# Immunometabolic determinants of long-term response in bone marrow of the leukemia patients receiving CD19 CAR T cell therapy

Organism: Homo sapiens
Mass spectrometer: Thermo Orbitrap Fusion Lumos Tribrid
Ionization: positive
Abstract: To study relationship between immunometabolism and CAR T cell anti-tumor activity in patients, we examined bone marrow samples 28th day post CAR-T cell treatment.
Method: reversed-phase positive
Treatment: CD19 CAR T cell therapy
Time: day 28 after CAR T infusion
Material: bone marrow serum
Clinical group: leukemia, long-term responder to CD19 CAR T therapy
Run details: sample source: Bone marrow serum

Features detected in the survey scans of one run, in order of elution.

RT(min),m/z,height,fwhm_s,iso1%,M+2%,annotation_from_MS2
7.78,1274.4922,4.4e7,2,5,-,
7.78,1274.3493,3.7e7,3,11,-,
7.78,1274.6356,3.6e7,3,-,-,
7.78,1115.3068,2.9e7,2,5,-,
7.78,1115.1814,2.9e7,3,5,-,
7.78,1115.4321,2.8e7,3,2,-,
7.78,1274.2056,2.8e7,3,29,-,
7.78,1274.7786,2.8e7,2,-,-,
7.78,1115.0567,2.0e7,2,114,-,
7.78,1274.9215,2.0e7,2,-,-,
7.78,1274.0629,1.7e7,3,74,-,
7.78,1115.6826,1.5e7,2,-,-,
7.78,1114.9310,1.3e7,2,51,-,
7.78,1115.8080,1.1e7,2,-,-,
7.78,1273.9196,7.8e6,3,-,-,
7.78,1114.8059,6.5e6,2,-,-,
7.79,363.2168,6.2e6,2,-,-,Hydrocortisone; C21H30O5 [M+H]+
7.85,585.2713,4.8e7,2,37,-,
7.88,979.6103,2.0e7,3,125,-,
7.88,1259.9257,1.4e7,3,-,-,
7.88,1101.6850,1.1e7,2,-,-,
7.88,178.2880,1.0e7,4,-,-,
7.88,314.2329,8.2e6,2,-,-,CAR 10:1; C17H31NO4 [M+H]+
7.89,1086.1792,6.9e7,3,-,-,
7.89,1086.0543,6.0e7,3,8,-,
7.89,1102.0611,5.8e7,3,-,-,
7.89,1085.9291,5.4e7,3,85,-,
7.89,1102.1859,5.2e7,3,-,-,
7.89,1102.3111,5.2e7,3,-,-,
7.89,1101.9353,4.6e7,3,100,-,
7.89,1086.5547,3.6e7,3,-,-,
7.89,1241.2036,3.4e7,3,-,-,
7.89,1085.8034,3.3e7,3,181,-,
7.89,1102.5620,3.2e7,3,-,-,
7.89,979.7214,3.0e7,3,99,-,
7.89,1259.3537,3.0e7,3,-,-,
7.89,965.4932,2.9e7,3,-,-,
7.89,1241.0603,2.8e7,3,10,-,
7.89,1259.4977,2.7e7,3,-,-,
7.89,1241.3464,2.6e7,3,-,-,
7.89,965.3820,2.6e7,3,114,-,
7.89,1259.7834,2.5e7,3,-,-,
7.89,1241.4898,2.4e7,3,-,-,
7.89,1101.8102,2.3e7,3,34,8,
7.89,1240.9169,2.2e7,3,31,-,
7.89,965.8271,2.1e7,3,-,-,
7.89,1259.6407,2.1e7,3,-,-,
7.89,1259.2109,2.1e7,3,22,-,
7.89,1102.6873,1.8e7,3,-,-,
7.89,965.2702,1.5e7,3,230,-,
7.89,979.4984,1.4e7,3,252,-,
7.89,1085.6781,1.2e7,3,-,-,
7.89,1240.7729,1.2e7,3,95,-,
7.89,1259.0675,1.0e7,4,83,-,
7.89,1447.9009,6.4e6,2,-,-,
7.89,881.8504,6.0e6,2,-,-,
7.89,1447.5666,5.5e6,3,107,-,
7.89,1258.9239,5.5e6,2,-,-,
7.89,1107.3120,5.4e6,2,-,-,
7.90,1073.4231,2.5e7,2,-,-,
7.90,1086.6800,2.5e7,3,-,-,
7.90,1073.5486,2.2e7,3,-,-,
7.90,1073.2980,1.5e7,3,128,-,
7.90,1241.6320,1.5e7,3,-,-,
7.90,1226.6249,1.2e7,3,-,-,
7.90,1226.7680,1.1e7,3,-,-,
7.90,1073.9242,1.1e7,3,-,-,
7.90,954.3772,1.0e7,3,-,-,
7.90,1073.1728,1.0e7,3,165,-,
7.90,1226.9098,9.6e6,3,-,-,
7.90,954.1544,8.6e6,3,104,-,
7.90,954.2662,8.5e6,2,87,-,
7.90,1227.0543,8.0e6,2,-,-,
7.90,1226.4821,7.9e6,3,-,-,
7.90,1074.0497,7.1e6,3,-,-,
7.90,1240.6311,6.5e6,2,-,-,
7.90,1091.3052,6.3e6,3,-,-,
7.90,965.1588,5.8e6,2,84,-,
7.90,954.7120,5.7e6,2,-,-,
8.06,1079.2437,3.0e7,2,-,-,
8.06,1079.0554,2.2e7,3,-,-,
8.06,1015.9361,1.8e7,3,-,-,
8.06,1023.2922,1.4e7,2,-,-,
8.06,1086.9958,1.4e7,2,-,-,
8.06,1023.3515,1.2e7,3,-,-,
8.06,1150.7911,1.1e7,4,200,-,
8.06,1078.9306,1.1e7,2,134,-,
8.06,1233.5645,1.1e7,3,-,-,
8.06,959.2707,1.1e7,2,-,-,
8.06,1023.4115,1.0e7,3,-,-,
8.06,1242.4233,1.0e7,3,-,-,
8.06,966.4975,9.4e6,3,-,-,
8.06,1023.4696,9.4e6,2,-,-,
8.06,959.3847,8.5e6,3,-,-,
8.06,1159.5282,8.4e6,4,-,-,
8.06,1159.7289,8.4e6,6,-,-,
8.06,1023.5870,7.9e6,3,-,-,
8.06,1242.3529,7.6e6,3,-,-,
8.06,966.6090,7.5e6,2,-,-,
8.06,1159.4604,7.1e6,3,111,-,
8.06,1242.1399,7.0e6,5,-,-,
8.06,1159.6627,6.8e6,3,-,-,
8.06,1328.1445,6.7e6,4,-,-,
8.06,1087.3720,6.5e6,6,-,-,
8.06,1009.8168,6.3e6,4,-,-,
8.06,1242.2084,5.7e6,5,-,-,
8.07,1079.1188,2.6e7,3,-,-,
8.07,1015.6410,2.3e7,2,-,-,
8.07,1015.7008,2.1e7,3,-,-,
8.07,1150.9255,1.9e7,3,-,-,
8.07,1015.8174,1.9e7,3,14,-,
8.07,1233.2069,1.8e7,2,-,-,
8.07,1015.8776,1.8e7,3,-,-,
8.07,1079.1819,1.8e7,4,-,-,
8.07,1079.3076,1.7e7,2,-,-,
8.07,959.4962,1.7e7,3,-,-,
8.07,1233.1343,1.6e7,5,-,-,
8.07,1233.2780,1.6e7,2,-,-,
8.07,1078.9935,1.6e7,3,91,-,
8.07,1015.7598,1.6e7,3,-,-,
8.07,178.2879,1.5e7,3,-,-,
8.07,1233.0616,1.5e7,5,-,-,
8.07,1224.0601,1.5e7,3,-,-,
8.07,959.3284,1.5e7,3,-,-,
8.07,952.2703,1.4e7,3,-,-,
8.07,1150.8581,1.4e7,2,196,-,
8.07,1008.0496,1.4e7,2,-,-,
8.07,1071.3672,1.4e7,2,-,-,
8.07,1142.5249,1.3e7,2,-,-,
8.07,1008.1098,1.2e7,2,-,-,
8.07,1144.1899,1.2e7,4,-,-,
8.07,1232.9900,1.1e7,3,-,-,
8.07,1071.1779,1.1e7,3,-,-,
8.07,1087.0603,1.1e7,3,-,-,
8.07,1072.8654,1.1e7,2,-,-,
8.07,1151.2603,1.1e7,3,-,-,
8.07,959.4404,1.0e7,4,-,-,
8.07,1233.3495,1.0e7,4,-,-,
8.07,1015.9946,1.0e7,2,-,-,
8.07,1071.1161,9.9e6,4,-,-,
8.07,1438.5725,9.8e6,2,-,-,
8.07,1142.3903,9.6e6,3,121,-,
8.07,1223.9180,9.5e6,5,77,-,
8.07,1070.9892,9.1e6,2,106,-,
8.07,1223.7700,9.0e6,3,-,-,
8.07,1150.7243,8.9e6,4,235,-,
8.07,1142.8574,8.5e6,3,-,-,
8.07,1087.4375,8.5e6,3,-,-,
8.07,1242.2809,8.5e6,4,-,-,
8.07,1144.3249,8.3e6,2,-,-,
8.07,1079.5578,8.2e6,3,-,-,
8.07,1226.1321,7.4e6,2,-,-,
8.07,1010.0535,7.4e6,2,-,-,
8.07,1007.9895,7.0e6,3,-,-,
8.07,1225.7736,6.8e6,4,-,-,
8.07,1223.8450,6.8e6,3,74,-,
8.07,1233.4933,6.6e6,6,-,-,
8.07,959.2172,6.6e6,4,174,-,
8.07,952.3264,6.6e6,2,-,-,
8.07,1072.9297,6.6e6,3,-,-,
8.07,1225.9891,6.5e6,5,67,-,
8.07,1427.8181,6.4e6,3,-,-,
8.07,1327.8339,6.2e6,4,-,-,
8.07,1144.5249,6.0e6,5,-,-,
8.07,1242.4957,5.9e6,4,-,-,
8.07,1015.5236,5.7e6,2,-,-,
8.07,1224.2749,5.6e6,4,-,-,
8.08,1008.3453,1.3e7,3,-,-,
8.08,1087.1839,1.3e7,3,-,-,
8.08,1327.9130,1.3e7,2,-,-,
8.08,1015.5816,1.2e7,3,-,-,
8.08,1071.2408,1.1e7,3,-,-,
8.08,1233.4213,1.1e7,4,-,-,
8.08,1224.1317,9.6e6,4,-,-,
8.08,1065.1136,9.4e6,3,-,-,
8.08,1144.3904,9.4e6,3,-,-,
8.08,1142.3229,9.2e6,3,-,-,
8.08,1242.5702,9.0e6,3,-,-,
8.08,1073.0543,8.9e6,3,-,-,
8.08,1015.4653,8.9e6,3,-,-,
8.08,1072.6777,8.8e6,3,-,-,
8.08,1064.9265,8.7e6,3,-,-,
8.08,1070.9268,8.4e6,4,112,-,
8.08,1087.2473,8.4e6,4,-,-,
8.08,1225.9173,8.1e6,5,-,-,
8.08,1072.8028,7.8e6,3,-,-,
8.08,1438.7386,7.6e6,4,-,-,
8.08,1142.6556,7.6e6,5,-,-,
8.08,1079.6200,7.5e6,4,-,-,
8.08,1438.4872,7.5e6,4,-,-,
8.08,1078.8670,7.5e6,2,166,-,
8.08,1144.1220,7.1e6,3,-,-,
8.08,1144.2573,7.1e6,4,-,-,
8.08,1142.2543,6.9e6,4,183,-,
8.08,1023.1161,6.9e6,3,-,-,
8.08,1073.1180,6.8e6,2,-,-,
8.08,1064.8607,6.6e6,3,-,-,
8.08,1135.5842,6.0e6,5,129,-,
8.08,1318.1394,6.0e6,3,-,-,
8.08,1427.9006,5.6e6,6,-,-,
